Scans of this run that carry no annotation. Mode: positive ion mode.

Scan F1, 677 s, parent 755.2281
Top [> 50 %] at m/z 755.2289.
Mid [4–15 %] at m/z 706.1904, 706.5279, 706.8602, 707.2001.
Low [≤ 4 %] at m/z 99.0872, 175.1445, 201.1476, 351.7413, 395.2798, 409.2894, 419.2900, 438.8127, 447.3244, 467.3387, 482.3399, 487.3503, 497.8584, 511.3761, 518.3687, 540.3902, 563.4093, 575.4061, 707.5258, 707.8593, 709.5084, 737.0401, 749.5744.

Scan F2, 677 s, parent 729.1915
Top [> 50 %] at m/z 706.1919, 706.5280, 706.8604.
High [15–50 %] at m/z 707.1943, 707.5266.
Mid [4–15 %] at m/z 409.2896, 707.8600, 711.2730, 725.5435, 725.8693, 726.2030, 726.5565, 726.8760.
Low [≤ 4 %] at m/z 175.1417, 219.1690, 678.7534, 686.8425, 689.7460, 705.8367, 706.3234, 706.4160, 706.6834, 711.5420, 714.2716, 726.0167.

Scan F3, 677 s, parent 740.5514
Top [> 50 %] at m/z 740.5502.
Mid [4–15 %] at m/z 380.2678, 431.3073, 460.3441, 670.5207, 700.5170, 720.8679, 721.2084, 721.5351, 721.8986, 737.0239.
Low [≤ 4 %] at m/z 233.1924, 259.1926, 351.2476, 372.2438, 402.2164, 409.3049, 460.8394, 467.3363, 489.3532, 505.3695, 621.4534, 641.4812, 663.5149, 700.2874, 716.1856, 737.5345, 737.7005.

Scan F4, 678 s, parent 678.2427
Top [> 50 %] at m/z 678.2405.
Mid [4–15 %] at m/z 122.9816, 158.9724, 253.1693, 284.9834, 338.2257, 363.9064, 381.2590, 381.9257, 389.3021, 395.2772, 396.2699, 418.2834, 425.3150, 475.8427, 476.3311, 489.3514, 499.3231, 511.3310, 512.3594, 525.3664, 556.9076, 567.0637, 570.9048, 641.7028, 642.4584, 665.1956, 670.5131.

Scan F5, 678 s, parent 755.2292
Top [> 50 %] at m/z 755.2290.
Mid [4–15 %] at m/z 706.1918, 706.5291, 706.8602, 707.1959.
Low [≤ 4 %] at m/z 159.1542, 175.1438, 337.2267, 380.2661, 389.2712, 395.2849, 402.3041, 409.2993, 424.2971, 438.3194, 447.3235, 453.3210, 453.8206, 460.8312, 467.3401, 477.3343, 482.3492, 482.8419, 511.3617, 540.3824, 540.8900, 569.4095, 621.4579.

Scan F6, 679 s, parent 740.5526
Top [> 50 %] at m/z 740.5518.
Low [≤ 4 %] at m/z 179.1317, 373.2592, 380.2702, 389.2775, 402.2822, 409.2901, 431.3013, 431.8077, 438.3108, 447.3114, 460.8312, 467.3306, 467.8332, 489.3594, 505.3608, 518.3707, 547.3990, 621.4485, 625.4749, 665.4865, 698.5051, 720.8656, 721.2084, 736.5401, 737.0367, 737.5538, 737.7566.

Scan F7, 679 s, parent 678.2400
Top [> 50 %] at m/z 678.2422.
Mid [4–15 %] at m/z 89.0651, 215.1584, 300.1963, 343.2404, 351.1972, 352.2448, 373.2563, 382.2522, 395.7635, 438.8127, 441.3192, 447.3040, 468.8116, 494.0065, 511.3625, 512.3070, 526.6933, 552.7260, 577.3980, 610.4023, 629.9576, 660.2164, 663.4945, 673.3956, 674.4725, 675.4872, 675.6089.

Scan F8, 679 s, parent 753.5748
Top [> 50 %] at m/z 706.1943, 706.5243, 706.8614, 707.1921.
High [15–50 %] at m/z 395.2740, 707.5270.
Mid [4–15 %] at m/z 117.0980, 215.1565, 351.2511, 395.7828, 409.2942, 415.2906, 447.3180, 453.3164, 467.3360, 482.3433, 496.3551, 505.3662, 510.3676, 525.3730, 540.3916, 569.4117, 612.4544, 706.2639, 706.9596, 737.0287, 750.8848, 751.2208.

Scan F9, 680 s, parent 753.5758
Top [> 50 %] at m/z 706.1919, 706.5250, 706.8600.
High [15–50 %] at m/z 395.2699, 707.1921, 707.5260.
Mid [4–15 %] at m/z 117.0961, 233.1878, 342.2365, 357.2487, 366.2499, 380.2628, 386.2793, 389.2777, 409.2970, 409.7951, 424.2972, 424.7952, 431.3077, 438.3150, 453.3167, 482.3398, 511.3670, 540.3935, 593.4246, 598.4402, 711.2634, 750.5444.

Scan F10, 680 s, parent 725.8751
Top [> 50 %] at m/z 706.1898, 706.5275, 725.8724.
High [15–50 %] at m/z 706.8617.
Mid [4–15 %] at m/z 79.0606, 99.0847, 291.2361, 380.2697, 380.7649, 403.2721, 467.3446, 496.3578, 563.4156, 689.0061, 707.1909, 707.8691, 722.2058, 722.5434.
Low [≤ 4 %] at m/z 161.1265, 255.0739, 293.7146, 322.7206, 455.9852, 467.9879, 525.3742, 531.3710, 685.7561, 707.5397.

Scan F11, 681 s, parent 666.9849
Top [> 50 %] at m/z 666.9828.
High [15–50 %] at m/z 158.9741, 226.9627, 439.2959, 490.3413, 569.4083, 649.4716.
Mid [4–15 %] at m/z 117.0973, 133.0949, 144.0915, 352.9167, 365.7594, 367.7353, 368.9257, 380.7649, 394.2727, 460.3346, 504.3592, 521.3572, 551.7401, 584.9266, 598.4379, 613.9339, 653.4650, 655.3161, 657.4553, 662.8391, 664.4833.

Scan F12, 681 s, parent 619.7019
Top [> 50 %] at m/z 619.7044.
High [15–50 %] at m/z 142.9839, 151.1001, 178.1271, 230.0854, 331.2308, 344.2537, 380.2762, 402.7906, 540.0358, 562.3960, 577.4596, 617.4524.
Mid [4–15 %] at m/z 90.9834, 99.0866, 247.0698, 326.0218, 343.7227, 373.2647, 436.9531, 476.2383, 481.2973, 497.3614, 504.8557, 524.3735, 554.4136, 555.3979, 558.0511.

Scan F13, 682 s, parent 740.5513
Top [> 50 %] at m/z 740.5515.
Low [≤ 4 %] at m/z 117.0986, 157.1314, 175.1404, 233.1882, 351.2516, 375.2596, 389.2818, 409.2907, 409.7937, 431.3044, 431.8081, 447.3270, 467.3303, 505.3779, 518.3767, 547.8875, 554.9171, 563.4156, 564.4200, 641.4612, 688.9846, 689.2557, 720.5166, 720.8617, 736.7957, 737.0182, 738.8864.

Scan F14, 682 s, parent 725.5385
Top [> 50 %] at m/z 725.5395.
High [15–50 %] at m/z 706.1958, 706.5281.
Mid [4–15 %] at m/z 117.0987, 186.1333, 380.2664, 438.3141, 439.3170, 496.8648, 525.8839, 621.4528, 706.8602.
Low [≤ 4 %] at m/z 175.1431, 291.2368, 389.2764, 447.3178, 466.8354, 496.3604, 525.4113, 563.4153, 679.5059, 689.2614, 689.5169, 706.2761, 707.2036, 721.5245, 721.8686, 722.1990.

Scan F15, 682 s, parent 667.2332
Top [> 50 %] at m/z 667.2310.
Mid [4–15 %] at m/z 158.9753, 173.1110, 197.1230, 202.1311, 221.1510, 350.2527, 353.9104, 372.9187, 381.2572, 385.9413, 391.2536, 490.3672, 497.3490, 504.0334, 542.3794, 562.4000, 576.0648, 583.9935, 606.4231, 606.9386, 608.7817, 609.4255, 618.0778, 628.4386, 630.7154, 639.4492, 653.7335.

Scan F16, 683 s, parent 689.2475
Top [> 50 %] at m/z 686.8369, 687.1725, 689.2430.
High [15–50 %] at m/z 79.0711, 144.0818, 244.1750, 322.2169, 407.9415, 439.3162, 455.9762, 485.3263, 489.3444, 492.3370, 569.9117, 570.4229, 581.8768, 600.9122, 605.4605, 641.9840, 660.1177, 667.4700, 679.5005, 686.1757, 687.3262, 687.5240.
Mid [4–15 %] at m/z 85.0712, 539.3304, 599.8870.

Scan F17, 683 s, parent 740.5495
Top [> 50 %] at m/z 740.5509.
Low [≤ 4 %] at m/z 99.0864, 117.0990, 380.2599, 389.2733, 402.2881, 409.2900, 431.3075, 433.2975, 438.3125, 447.3128, 460.3275, 460.8286, 467.3407, 467.8372, 489.3516, 496.3594, 505.3643, 547.3970, 563.4118, 607.4301, 621.4521, 634.4611, 665.4796, 723.5232, 726.0151, 737.0335, 737.5474.

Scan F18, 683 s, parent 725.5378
Top [> 50 %] at m/z 725.5396.
Mid [4–15 %] at m/z 438.3148, 496.3603, 706.1903, 706.5287, 706.8535.
Low [≤ 4 %] at m/z 175.1425, 177.1266, 233.1922, 331.2279, 351.2502, 380.2697, 380.7794, 409.2923, 409.7967, 429.3088, 439.3228, 447.3185, 467.3319, 496.8755, 505.3677, 517.3851, 525.3860, 679.4997, 689.2545, 689.9910, 721.8665, 722.0317.

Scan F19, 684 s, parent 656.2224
Top [> 50 %] at m/z 656.2266.
High [15–50 %] at m/z 366.2532, 424.2893, 519.3735.
Mid [4–15 %] at m/z 197.1284, 215.1608, 228.8263, 344.0870, 350.2296, 361.2406, 373.2657, 380.2599, 401.9365, 416.2790, 431.3087, 437.3180, 440.3289, 454.8049, 490.3414, 496.8595, 533.3882, 549.3787, 552.7154, 598.4412, 628.4402, 634.1196, 643.5258, 644.7872.

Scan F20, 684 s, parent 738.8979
Top [> 50 %] at m/z 389.2741, 431.8123, 736.7792, 737.0287.
High [15–50 %] at m/z 99.0884, 117.0963, 175.1431, 351.2403, 371.2692, 373.2615, 375.2542, 380.2667, 401.2711, 409.2923, 431.3025, 438.3127, 447.3265, 460.3239, 461.3328, 489.3560, 491.3478, 496.3551, 525.8785, 547.3907, 564.4086, 576.9216, 679.5028, 737.2800.

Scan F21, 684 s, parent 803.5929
Top [> 50 %] at m/z 803.5920.
High [15–50 %] at m/z 755.2219, 755.5547.
Mid [4–15 %] at m/z 233.1894, 371.2549, 409.2879, 410.7769, 430.3161, 467.3397, 474.8717, 526.3762, 555.3906, 621.4726, 740.2122, 740.8849, 754.8865, 755.9056, 756.2242, 797.5737, 799.9388.
Low [≤ 4 %] at m/z 226.9585, 381.2918, 391.2488, 438.3186, 533.3744, 678.4872, 681.5162, 795.5921.

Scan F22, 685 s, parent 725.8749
Top [> 50 %] at m/z 725.8749.
Mid [4–15 %] at m/z 706.1905.
Low [≤ 4 %] at m/z 117.0975, 186.1345, 233.1902, 331.2239, 380.2687, 389.2764, 409.2902, 429.3098, 438.3162, 438.8137, 447.3124, 467.3350, 467.8416, 496.3607, 496.8614, 505.3687, 525.3829, 583.4246, 583.4633, 612.9443, 621.4500, 679.5022, 680.4972, 706.5204, 706.8669.

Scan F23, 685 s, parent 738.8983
Top [> 50 %] at m/z 117.0974, 186.1336, 197.1271, 373.2674, 375.2573, 431.3028, 433.3008, 438.3148, 447.3216, 460.3286, 460.8293, 467.3360, 467.8310, 489.3491, 505.3597, 518.8735, 524.3712, 525.3821, 554.4008, 576.4290, 621.4543, 735.8620, 736.7832, 737.0300, 737.2797.

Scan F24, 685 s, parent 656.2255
Top [> 50 %] at m/z 656.2258.
Mid [4–15 %] at m/z 100.0883, 144.0841, 151.0939, 329.2217, 369.2419, 388.2574, 395.2840, 453.3209, 475.3222, 510.3698, 518.8873, 526.3656, 547.8931, 563.3975, 572.9573, 576.4173, 579.0550, 580.6635, 591.1152, 595.2647, 606.9306, 636.4513, 641.4536, 641.7063, 652.5185, 652.9760.

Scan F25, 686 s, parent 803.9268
Top [> 50 %] at m/z 803.9277.
Mid [4–15 %] at m/z 468.3137, 562.4064, 563.3994, 706.5206, 725.8654, 740.2402, 755.2271, 755.5604, 755.8986.
Low [≤ 4 %] at m/z 117.0956, 216.1487, 373.2600, 409.7912, 410.8191, 449.2948, 487.3688, 497.8474, 555.4044, 583.9451, 584.4303, 675.9172, 725.5428, 740.8717, 741.0773, 744.5287, 754.8953, 756.2260.

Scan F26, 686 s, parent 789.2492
Top [> 50 %] at m/z 789.2501.
High [15–50 %] at m/z 740.8798.
Mid [4–15 %] at m/z 431.3116, 725.8679, 740.2124, 740.5479, 741.2173, 741.5461.
Low [≤ 4 %] at m/z 117.0981, 330.2108, 373.2594, 380.2669, 409.2951, 418.2965, 424.2960, 437.7982, 453.3122, 482.8517, 511.8680, 525.3746, 554.9112, 562.3984, 583.4290, 725.5420, 726.1949, 741.0165, 741.8793, 765.2064.

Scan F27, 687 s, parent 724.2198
Top [> 50 %] at m/z 351.2430, 380.2673, 389.2732, 409.2886, 438.3141, 447.3175, 467.3336, 496.8621, 563.4109, 621.4508, 679.4940.
High [15–50 %] at m/z 99.0849, 117.0961, 175.1431, 186.1335, 215.1583, 380.7645, 408.2817, 409.7878, 458.3354, 467.8372, 495.3474, 505.3650, 525.3835, 526.3929, 554.4028, 583.4357, 721.7713.

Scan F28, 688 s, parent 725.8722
Top [> 50 %] at m/z 725.8737.
Low [≤ 4 %] at m/z 175.1446, 186.1375, 313.2129, 380.2670, 389.2724, 390.2793, 409.2890, 409.7903, 429.3073, 438.3129, 438.8158, 447.3188, 467.3355, 467.8374, 496.3574, 496.8564, 497.3596, 505.3626, 525.3782, 525.8774, 554.4044, 554.9055, 563.4039, 583.4203, 621.4509, 679.4946, 680.5017.

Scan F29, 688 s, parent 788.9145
Top [> 50 %] at m/z 788.9142.
High [15–50 %] at m/z 740.2132, 740.5473.
Mid [4–15 %] at m/z 233.1893, 359.7508, 620.4441, 725.5359, 725.8643, 737.5399, 740.8756, 741.2142.
Low [≤ 4 %] at m/z 117.0988, 405.2638, 446.3071, 447.3096, 463.3137, 475.3265, 504.3525, 511.3670, 525.3680, 535.3947, 547.3900, 554.4083, 593.4114, 670.4716, 677.9883, 740.6497, 744.2148.

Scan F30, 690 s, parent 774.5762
Top [> 50 %] at m/z 774.5730.
High [15–50 %] at m/z 725.5408, 725.8734, 726.2076.
Mid [4–15 %] at m/z 87.0501, 351.2450, 409.2893, 489.3401, 496.3633, 496.8532, 525.3799, 583.9278, 720.5300, 725.4636, 726.5422, 726.8770.
Low [≤ 4 %] at m/z 388.9507, 409.7858, 438.3134, 452.3241, 474.8286, 511.3638, 540.3792, 569.4036, 680.4945, 721.2103, 727.2007, 755.6639.

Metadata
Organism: Mus musculus
Mass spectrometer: maXis
Study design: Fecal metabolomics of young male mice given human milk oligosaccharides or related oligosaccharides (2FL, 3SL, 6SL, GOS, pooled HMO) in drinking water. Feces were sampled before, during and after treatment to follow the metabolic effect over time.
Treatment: pHMO in drinking water
Time: day after treatment: d18
Material: feces
Method: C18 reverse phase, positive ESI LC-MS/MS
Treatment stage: Post-treatment
Tags: Metabolomics
